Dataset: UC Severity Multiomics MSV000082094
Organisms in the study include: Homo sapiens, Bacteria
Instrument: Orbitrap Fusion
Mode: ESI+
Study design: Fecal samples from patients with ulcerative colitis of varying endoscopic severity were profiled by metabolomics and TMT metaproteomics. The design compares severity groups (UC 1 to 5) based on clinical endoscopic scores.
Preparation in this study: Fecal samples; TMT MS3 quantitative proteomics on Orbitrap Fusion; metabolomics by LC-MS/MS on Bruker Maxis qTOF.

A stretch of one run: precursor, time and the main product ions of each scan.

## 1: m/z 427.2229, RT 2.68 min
strong (>30%): 352.194 258.143 251.148 223.154 110.070
medium (5-30%): 415.179 405.198 388.202 328.153 310.151 308.168 292.135 290.159 276.151 240.135 231.092 228.103 227.102 224.153 217.113 215.138 213.089 206.129 201.125 199.106 193.095 178.136 169.135 155.080 148.059 147.110 139.070 138.064 130.086 129.103 102.052

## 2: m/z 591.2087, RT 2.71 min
strong (>30%): 230.113
medium (5-30%): 231.115 213.090 203.091 185.056 104.054 86.096
weak (<5%): 552.193 441.257 371.209 361.151 360.082 325.141 261.133 257.123 247.075 232.067 229.162 229.104 226.151 212.076 201.122 186.063 185.093 182.081 177.006 171.116 156.076 150.058 143.116 141.065 137.009 133.059 127.061 110.071 91.040

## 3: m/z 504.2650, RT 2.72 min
strong (>30%): 217.119
medium (5-30%): 401.984 361.187 352.076 318.153 315.116 300.157 284.126 279.090 257.109 244.091 242.158 233.094 230.144 229.154 229.058 227.060 218.116 201.125 201.082 187.072 186.118 183.088 169.093 167.083 143.117 136.071 130.046 128.073 110.071 102.053 86.098 84.079
weak (<5%): 240.130 171.074 114.073

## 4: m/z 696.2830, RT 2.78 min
strong (>30%): 696.280 439.181 421.176 292.131 258.107 221.093 136.074
medium (5-30%): 549.225 531.213 521.237 504.208 478.176 407.162 403.156 395.179 394.164 393.168 387.161 386.168 376.144 375.148 315.127 304.131 293.112 284.117 276.117 265.127 260.110 230.112 219.094 201.089 187.066 156.077 148.057 129.069 102.058

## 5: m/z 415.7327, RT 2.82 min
strong (>30%): 284.121 244.127 237.132 213.158 209.140 185.163 129.102 110.070
medium (5-30%): 412.209 371.154 363.182 352.165 334.142 315.159 312.188 266.140 256.126 248.154 245.132 238.114 230.112 226.117 215.138 214.160 213.084 209.086 201.121 186.167 185.090 171.109 169.094 157.095 144.080 141.102 104.054 86.097

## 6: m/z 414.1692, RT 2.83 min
strong (>30%): 230.113 213.160 209.138 185.164
medium (5-30%): 412.218 371.158 363.185 352.158 313.192 312.192 300.189 284.122 266.141 256.125 248.159 244.129 238.118 237.134 226.117 215.138 213.086 201.121 199.106 195.075 186.166 185.094 171.111 169.096 157.096 141.101 129.100 110.070 104.053 86.097
weak (<5%): 229.151 214.161

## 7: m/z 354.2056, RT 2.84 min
strong (>30%): 240.132 136.075
medium (5-30%): 339.201 321.189 311.202 239.152 228.166 222.119 195.076 181.097 147.043 137.077 129.102 128.081 120.082 110.072 84.043
weak (<5%): 340.198 338.215 309.221 292.128 256.163 223.151 203.117 202.077 183.146 180.071 175.121 174.092 148.046 146.127 138.128 132.100 130.103 107.052 91.054

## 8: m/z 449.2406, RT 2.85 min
strong (>30%): 251.147 230.111 223.152 209.102 129.101 110.071
medium (5-30%): 449.242 367.173 366.171 343.161 308.166 305.180 252.155 247.110 240.132 237.134 231.114 230.080 229.116 224.153 219.123 213.085 210.105 206.125 202.081 201.118 192.077 181.108 178.132 168.112 159.075 133.062 120.066 111.074 104.053 84.082

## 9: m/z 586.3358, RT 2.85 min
strong (>30%): 586.329 401.206 371.199 213.159 185.164
medium (5-30%): 583.349 569.297 568.294 486.258 477.288 471.778 443.273 412.221 374.155 372.202 301.188 300.186 246.176 244.123 230.119 215.157 215.134 214.162 213.119 213.089 211.143 201.118 186.165 157.097 129.116 86.096
weak (<5%): 436.738 284.112 202.126 185.099 126.044

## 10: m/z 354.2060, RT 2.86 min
strong (>30%): 136.074
medium (5-30%): 339.202 321.189 311.203 240.130 239.146 189.119 181.096 147.043 137.076 129.101 119.047 84.081
weak (<5%): 338.215 294.176 292.127 257.161 256.162 222.124 183.148 171.148 91.054

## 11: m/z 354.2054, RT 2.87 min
strong (>30%): 136.075
medium (5-30%): 339.200 311.207 292.126 240.131 239.148 222.120 181.094 147.043 137.077 129.102 119.049 91.055
weak (<5%): 321.188 294.177 256.163 200.172 183.147 171.149 84.080

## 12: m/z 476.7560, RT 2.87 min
strong (>30%): 276.152 237.132 220.106 209.136 166.060
medium (5-30%): 476.749 451.262 427.724 427.222 405.195 387.182 356.143 352.195 350.213 345.128 327.117 290.157 277.157 258.143 251.147 238.135 227.103 223.155 221.115 210.139 199.105 187.145 164.121 147.111 138.065 130.086 129.103 110.071 102.054 84.083
weak (<5%): 167.059

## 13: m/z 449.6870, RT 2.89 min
strong (>30%): 230.112 213.086 209.102
medium (5-30%): 423.197 308.169 247.118 231.115 219.123 210.107 209.138 192.076 181.107 166.061 133.060 110.071 104.053
weak (<5%): 352.162 346.187 330.130 309.173 290.160 237.132 214.087 136.088

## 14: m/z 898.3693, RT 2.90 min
strong (>30%): 898.381 669.264 209.101
medium (5-30%): 882.360 880.364 671.261 670.262 666.023 642.272 594.275 593.270 571.254 539.234 538.217 522.211 510.203 455.268 453.242 423.206 366.141 309.170 308.166 295.137 274.092 245.076 230.112 210.111 205.089 204.085 185.085 161.081 143.073
weak (<5%): 881.381 691.261 458.179 187.105

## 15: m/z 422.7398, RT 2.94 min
strong (>30%): 213.158 185.163
medium (5-30%): 413.212 412.215 377.201 372.156 371.155 300.188 297.156 285.142 284.123 262.174 256.125 245.146 244.164 244.128 243.135 239.138 238.117 226.118 209.099 197.127 186.165 186.094 185.093 171.073 169.098 157.097 141.099 136.073 134.083 129.102 126.052 120.078 86.097
weak (<5%): 213.116

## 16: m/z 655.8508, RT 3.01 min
strong (>30%): 451.267 350.216 237.132
medium (5-30%): 596.812 596.323 538.323 532.786 452.263 441.226 406.234 359.194 352.198 351.223 342.240 283.127 265.157 263.134 258.144 253.068 251.148 239.136 238.134 220.103 219.128 217.114 215.136 211.140 209.139 200.140 187.105 186.072 168.065 166.061 126.059 110.073 84.081

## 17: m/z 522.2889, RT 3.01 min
strong (>30%): 300.188 213.158 185.162
medium (5-30%): 522.293 513.265 461.268 416.208 412.230 412.209 373.161 372.697 371.161 359.106 288.154 284.124 279.095 264.137 263.137 244.128 230.077 215.097 214.161 201.122 198.087 186.165 186.073 185.092 173.093 157.096 129.102 126.055
weak (<5%): 416.718 407.208 327.170 277.113 116.068

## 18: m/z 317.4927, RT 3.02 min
strong (>30%): 156.075 110.071
medium (5-30%): 251.146 227.111 209.101 203.065 181.107 175.069 166.060 157.078 157.059 131.081 129.101 120.079 111.074 93.046 86.097
weak (<5%): 295.102 237.094 234.120 201.120 192.074 183.111 159.113 159.072 157.129 152.079 138.064 136.081 132.084 115.048 86.061 83.063

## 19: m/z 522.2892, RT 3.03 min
strong (>30%): 213.159 185.163
medium (5-30%): 499.247 461.268 416.215 412.218 373.196 372.697 371.156 300.191 244.129 214.160 186.166 185.092 173.130 157.095
weak (<5%): 513.274 500.256 462.280 413.219 407.202 315.162 284.124 263.141 256.126 232.128 226.116 201.120 169.097 120.080 86.095

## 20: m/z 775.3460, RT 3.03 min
strong (>30%): 302.132
medium (5-30%): 775.338 474.218 456.212 454.200 438.193 403.171 343.118 304.134 303.127 286.140 231.092 199.106 167.083 156.078
weak (<5%): 773.349 772.007 696.943 573.255 543.293 457.211 446.220 440.257 438.231 433.199 415.206 412.178 411.169 384.208 383.193 330.181 284.149 217.077 214.120 213.085 185.129

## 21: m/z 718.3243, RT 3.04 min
strong (>30%): 302.133 201.123
medium (5-30%): 682.303 403.174 399.185 354.160 316.154 303.123 298.138 245.114 229.116 213.086 205.082 202.126 138.058
weak (<5%): 628.381 587.245 527.258 472.199 454.180 407.176 389.219 384.230 381.090 367.100 359.164 338.059 314.150 304.130 292.129 258.093 246.114 234.119 232.101 185.089 171.071

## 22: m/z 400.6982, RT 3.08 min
strong (>30%): 249.121 172.071 156.075
medium (5-30%): 339.199 326.179 288.200 271.141 270.145 255.143 252.133 245.090 231.167 231.110 229.150 226.116 204.099 203.117 199.104 186.090 181.091 169.095 159.092 157.079 155.042 141.102 127.047 120.080 110.070 102.055
weak (<5%): 341.219 268.166 259.106 183.109 176.107 171.111 144.075

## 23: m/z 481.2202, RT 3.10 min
strong (>30%): 235.104 147.074 120.080
medium (5-30%): 481.223 440.183 395.203 353.155 351.135 338.179 321.151 282.117 264.112 263.098 225.094 219.109 218.111 217.095 213.099 197.101 195.085 191.116 190.088 184.061 130.048 121.083 110.072
weak (<5%): 463.215 453.226 435.199 422.179 310.102 249.168 212.118 201.086 155.080 102.054

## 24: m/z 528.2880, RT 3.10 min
strong (>30%): 288.152 270.140 216.132 189.087 171.076 161.089
medium (5-30%): 467.263 430.260 412.256 406.230 401.225 390.204 317.174 300.156 278.152 272.158 271.146 260.156 242.155 233.144 229.148 215.134 213.158 201.121 199.106 190.087 185.161 183.191 181.071 169.135 159.077 143.081 136.075 129.103 120.084 116.071

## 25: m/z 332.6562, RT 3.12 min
strong (>30%): 253.128 235.118 156.075 136.074 110.070
medium (5-30%): 283.138 237.122 236.122 233.150 217.132 207.124 201.118 195.084 193.103 192.102 191.134 188.072 175.090 174.091 173.128 159.077 157.080 137.077 120.079 119.049 107.049
weak (<5%): 254.126 219.116 176.104 166.062 135.068 129.102 116.069 111.072 103.056 84.079

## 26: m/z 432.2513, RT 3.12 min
strong (>30%): 175.106 136.074 129.101
medium (5-30%): 356.226 338.211 327.230 299.246 292.128 257.156 246.146 240.134 239.149 230.076 228.167 215.143 201.126 186.127 183.150 181.094 173.093 156.078 147.042 137.079 129.068 120.079 118.086
weak (<5%): 370.284 293.127 275.098 274.125 237.124 229.112 222.130 188.074 182.101 169.099

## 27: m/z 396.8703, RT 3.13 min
strong (>30%): 201.118 120.079
medium (5-30%): 304.165 280.134 279.089 272.156 254.131 253.132 238.134 229.155 229.116 225.092 217.099 216.095 213.123 212.109 208.069 200.096 198.084 195.082 187.144 187.120 183.112 166.055 159.073 156.073 152.083 147.108 141.100 136.073 129.105 110.069 103.053 102.051 93.071 84.078

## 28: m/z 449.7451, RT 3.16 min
strong (>30%): 310.172 270.141 216.132 189.085 171.076 161.091 129.102 116.070
medium (5-30%): 397.206 383.225 317.179 311.173 299.167 288.150 255.144 242.142 226.152 225.116 217.115 215.136 213.157 201.123 198.122 187.144 185.161 182.079 173.127 165.057 162.092 159.074 156.075 143.080 120.077 110.072 98.058 84.083

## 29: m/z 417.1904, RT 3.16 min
strong (>30%): 201.121 120.080 110.070
medium (5-30%): 371.162 353.153 320.164 302.155 282.118 270.147 264.106 263.096 245.183 235.105 231.170 229.151 229.115 225.096 217.093 216.097 215.133 207.083 196.092 195.085 189.078 173.127 132.101 129.102 121.081 111.073 103.055
weak (<5%): 338.172 251.149 208.066 185.097 171.074 145.058

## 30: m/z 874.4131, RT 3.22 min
strong (>30%): 401.201
medium (5-30%): 874.406 871.432 757.317 502.249 456.202 402.203 326.105 284.129 227.115 213.087 187.070
weak (<5%): 796.366 758.325 740.334 725.302 614.267 504.250 503.250 474.209 457.216 439.176 429.201 413.118 411.185 403.211 327.158 318.163 314.173 231.101 204.081 188.077

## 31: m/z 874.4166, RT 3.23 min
strong (>30%): 401.201
medium (5-30%): 874.413 757.344 739.335 502.246 456.205 403.214 402.204 286.138 284.122 213.085 185.090
weak (<5%): 872.581 589.273 554.251 553.252 474.221 457.209 439.185 438.188 428.195 411.186 403.176 384.194 365.141 343.119 342.164 326.096 315.135 274.112 247.130 213.126 186.085

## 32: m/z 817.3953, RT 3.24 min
strong (>30%): 401.200
medium (5-30%): 817.392 765.792 700.323 682.324 656.273 589.282 571.284 553.268 502.242 440.250 403.189 402.198 399.182 383.189 346.162 316.145 298.139 286.135 285.127 284.122 241.126 229.115 220.132 213.084 212.134 204.087 201.123 141.098 138.056 129.098
weak (<5%): 674.842 366.148 202.105 189.082 182.080

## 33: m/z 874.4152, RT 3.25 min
strong (>30%): 401.200
medium (5-30%): 874.412 502.248 474.215 456.207 402.204 284.124 213.085
weak (<5%): 856.399 757.332 286.138

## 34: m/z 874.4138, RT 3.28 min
strong (>30%): 401.199
medium (5-30%): 874.409 757.330 502.248 474.215 456.203 402.200 343.119 284.123 213.085
weak (<5%): 589.278 457.207 438.189 403.200 383.187

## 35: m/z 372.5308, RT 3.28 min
strong (>30%): 251.148 223.154 120.081 110.071
medium (5-30%): 366.174 348.162 343.160 269.160 266.159 234.126 230.075 229.116 224.153 215.138 214.110 209.100 206.127 201.123 197.128 192.074 186.124 181.106 179.142 178.133 171.119 168.112 166.059 157.059 138.067 129.101 112.089 111.074 103.053 93.046 86.098 84.082

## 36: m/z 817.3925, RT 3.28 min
strong (>30%): 401.200
medium (5-30%): 817.395 700.308 502.249 402.203 399.186 383.187 298.138 284.120 229.116 213.084 201.120
weak (<5%): 701.301 553.252 440.243 417.196 316.142 171.078

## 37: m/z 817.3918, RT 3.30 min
strong (>30%): 401.202
medium (5-30%): 817.392 700.327 589.274 502.252 440.252 402.205 399.184 383.188 284.120 229.120 213.090 201.127
weak (<5%): 781.374 554.260 553.265 403.197 316.159 314.129

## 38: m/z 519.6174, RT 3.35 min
strong (>30%): 213.159 185.162
medium (5-30%): 371.154 315.167 314.202 284.117 263.115 262.117 260.194 258.123 256.125 246.096 245.087 242.142 226.076 217.078 215.109 214.162 209.092 205.097 201.123 187.103 186.164 185.091 171.113 170.062 169.077 167.076 161.090 159.088 157.132 157.099 136.075 129.097 120.079 110.070

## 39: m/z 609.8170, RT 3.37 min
strong (>30%): 251.148 223.154
medium (5-30%): 609.817 423.231 252.150 224.155 169.097 156.075 110.070
weak (<5%): 546.252 424.235 255.140 178.134 141.101

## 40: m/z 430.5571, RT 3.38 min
strong (>30%): 322.186 209.101 156.075 120.081 110.071
medium (5-30%): 423.231 411.227 378.186 326.179 323.190 304.175 285.133 280.135 272.157 270.143 268.158 255.140 249.119 243.103 229.147 223.155 221.128 215.137 200.138 192.076 181.102 173.128 169.097 166.064 159.092 157.131 147.074 141.101 129.107 102.052 84.084
